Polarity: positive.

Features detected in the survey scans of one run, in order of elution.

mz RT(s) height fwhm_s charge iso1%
241.894 808 2.5e1 6 - -
223.997 808 1.9e1 5 - -
541.183 808 1.5e1 5 - -
113.015 809 2.7e1 18 - -
156.991 809 9.1e0 6 - -
101.506 809 9.1e0 7 - -
102.133 809 6.1e0 4 - -
245.880 809 1.5e1 3 - -
112.090 809 6.6e0 4 - -
130.965 809 6.1e0 7 - -
448.252 810 1.8e1 4 - -
417.253 810 1.6e1 10 - -
159.969 811 7.1e0 5 - -
337.276 811 2.1e1 5 - -
271.108 811 8.1e0 3 - -
137.964 812 7.1e0 4 - -
539.201 812 3.7e1 7 - -
158.962 812 2.4e1 5 - -
101.072 812 2.2e1 10 - -
101.510 812 9.1e0 7 - -
421.345 812 5.1e0 5 - -
113.018 814 3.2e1 5 - -
165.989 814 1.5e1 5 - -
117.962 814 1.2e1 12 - -
185.990 814 8.5e0 6 - -
114.013 814 8.4e0 4 - -
284.915 815 1.7e1 8 - -
144.983 815 1.6e1 7 - -
115.966 817 2.6e1 8 - -
145.958 817 2.4e1 12 - -
140.996 818 3.6e1 15 - -
491.265 818 1.1e1 5 - -
313.272 818 4.1e0 5 - -
290.615 818 1.7e1 7 - -
102.092 818 4.1e0 4 - -
302.973 819 1.3e1 5 - -
506.269 819 6.1e0 6 - -
141.981 820 3.9e1 6 - -
165.993 820 1.7e1 5 - -
639.137 820 1.7e1 3 - -
505.255 821 2.5e1 7 - -
100.014 821 1.9e1 9 - -
183.966 821 1.3e1 3 - -
284.914 821 1.6e1 2 - -
101.073 821 1.5e1 3 - -
641.098 821 6.3e0 4 - -
182.966 822 3.9e1 8 - -
145.959 822 2.2e1 3 - -
244.898 822 8.1e0 4 - -
447.256 822 4.0e1 11 - -
102.134 822 8.1e0 3 - -
149.025 822 6.1e0 3 - -
506.269 822 6.1e0 6 - -
337.273 823 1.7e1 7 - -
165.987 823 1.4e1 5 - -
114.019 823 9.6e0 6 - -
101.507 824 1.4e1 12 - -
147.950 824 6.1e0 7 - -
336.335 824 6.1e0 4 - -
128.952 824 1.0e1 10 - -
138.969 824 7.1e0 4 - -
291.605 825 6.1e0 5 - -
182.964 825 2.6e1 3 - -
145.953 825 2.1e1 4 - -
112.963 825 6.1e0 4 - -
746.561 826 1.1e1 4 - -
408.371 826 1.0e1 2 - -
114.013 826 8.1e0 5 - -
112.520 827 3.1e1 7 - -
291.613 827 5.1e0 4 - -
159.962 827 4.1e0 4 - -
142.991 828 2.1e1 8 - -
140.465 828 4.1e0 5 - -
113.017 828 3.1e1 18 - -
145.957 828 1.9e1 3 - -
302.976 828 1.3e1 3 - -
452.402 828 1.2e1 4 - -
790.582 828 1.1e1 4 - -
274.895 829 9.1e0 5 - -
125.964 829 8.6e0 3 - -
614.494 829 7.1e0 3 - -
146.988 829 9.0e0 4 - -
840.576 830 4.1e0 5 - -
182.967 830 3.9e1 4 - -
110.021 830 2.3e1 10 - -
223.990 831 2.9e1 6 - -
158.961 831 2.2e1 9 - -
245.881 831 1.9e1 5 - -
284.910 832 2.4e1 4 - -
117.961 832 1.3e1 6 - -
795.553 832 9.1e0 3 - -
158.004 832 5.1e0 4 - -
182.187 833 7.1e0 3 - -
128.947 833 6.4e0 3 - -
115.965 833 2.4e1 3 - -
452.427 833 8.1e0 5 - -
113.965 834 2.1e1 18 - -
153.958 834 6.1e0 4 - -
178.997 834 1.2e1 5 - -
285.909 834 6.1e0 5 - -
111.981 835 6.8e0 3 - -
465.270 835 1.5e1 4 - -
639.164 835 1.3e1 6 - -
161.977 835 8.1e0 7 - -
378.343 835 6.8e0 4 - -
715.194 835 5.1e0 4 - -
584.517 835 3.5e0 5 - -
183.966 836 6.1e0 4 - -
311.257 836 1.7e1 4 - -
287.906 836 6.1e0 4 - -
140.997 837 4.3e1 11 - -
186.977 837 3.7e1 4 - -
182.963 837 3.6e1 3 - -
614.494 837 9.1e0 2 - -
746.564 837 9.1e0 3 - -
137.965 838 1.2e1 5 - -
158.962 839 1.7e1 7 - -
241.893 839 1.9e1 4 - -
702.519 839 1.3e1 2 - -
125.968 839 7.7e0 4 - -
130.973 839 4.1e0 3 - -
115.966 840 2.6e1 7 - -
102.509 840 6.1e0 8 - -
186.981 840 4.2e1 5 - -
165.990 840 1.4e1 5 - -
138.980 840 1.0e1 3 - -
271.097 841 1.8e1 3 - -
114.018 841 1.0e1 3 - -
145.958 841 2.3e1 6 - -
102.130 842 9.1e0 5 - -
142.996 843 2.0e1 4 - -
112.968 843 7.1e0 4 - -
243.888 843 3.9e1 3 - -
185.989 843 9.4e0 3 - -
528.339 843 7.1e0 7 - -
149.026 843 6.1e0 6 - -
575.382 843 5.1e0 5 - -
114.081 843 5.1e0 5 - -
521.242 843 4.1e0 3 - -
290.615 844 2.2e1 4 - -
302.984 844 1.3e1 2 - -
141.959 844 2.0e1 4 - -
113.968 844 1.2e1 3 - -
541.188 845 3.4e1 6 - -
112.517 845 3.6e1 18 - -
313.915 845 1.2e1 7 - -
258.913 845 5.7e0 5 - -
182.968 846 3.7e1 8 - -
101.069 846 2.4e1 8 - -
526.425 846 1.2e1 4 - -
158.967 846 2.9e1 5 - -
115.964 846 2.2e1 5 - -
286.910 846 1.5e1 6 - -
443.334 846 1.4e1 5 - -
422.384 846 1.3e1 5 - -
161.971 846 7.1e0 3 - -
171.153 846 5.1e0 4 - -
438.391 847 7.5e0 6 - -
223.989 847 2.6e1 5 - -
271.099 848 3.1e1 8 - -
160.982 848 5.1e0 6 - -
578.203 848 1.8e1 8 - -
144.990 848 1.2e1 5 - -
337.143 848 1.1e1 5 - -
188.985 848 7.1e0 4 - -
140.954 849 8.6e0 3 - -
468.434 849 3.0e0 5 - -
117.962 849 8.1e0 5 - -
272.099 849 8.1e0 4 - -
319.581 849 4.1e0 4 - -
101.012 850 1.1e1 6 - -
269.095 850 1.0e1 5 - -
354.942 850 6.1e0 3 - -
284.916 850 2.6e1 9 - -
245.882 850 2.6e1 6 - -
542.181 850 1.6e1 7 - -
117.962 850 8.1e0 5 - -
186.980 851 3.5e1 3 - -
422.378 851 1.2e1 5 - -
483.277 851 4.1e1 13 - -
290.612 852 3.3e1 8 - -
689.129 852 5.1e0 3 - -
101.073 852 2.2e1 5 - -
114.014 852 1.1e1 12 - -
663.446 852 6.1e0 4 - -
115.967 853 2.0e1 9 - -
687.106 853 1.0e1 5 - -
291.108 853 1.1e1 4 - -
1023.463 853 8.1e0 4 - -
703.508 853 6.1e0 5 - -
579.179 853 6.1e0 4 - -
171.147 853 5.1e0 5 - -
141.001 854 3.6e1 4 - -
965.542 854 1.7e1 4 - -
286.911 854 1.1e1 5 - -
579.588 854 4.1e0 3 - -
302.982 854 1.9e1 3 - -
564.538 854 6.1e0 3 - -
728.533 854 5.1e0 4 - -
186.978 855 3.9e1 3 - -
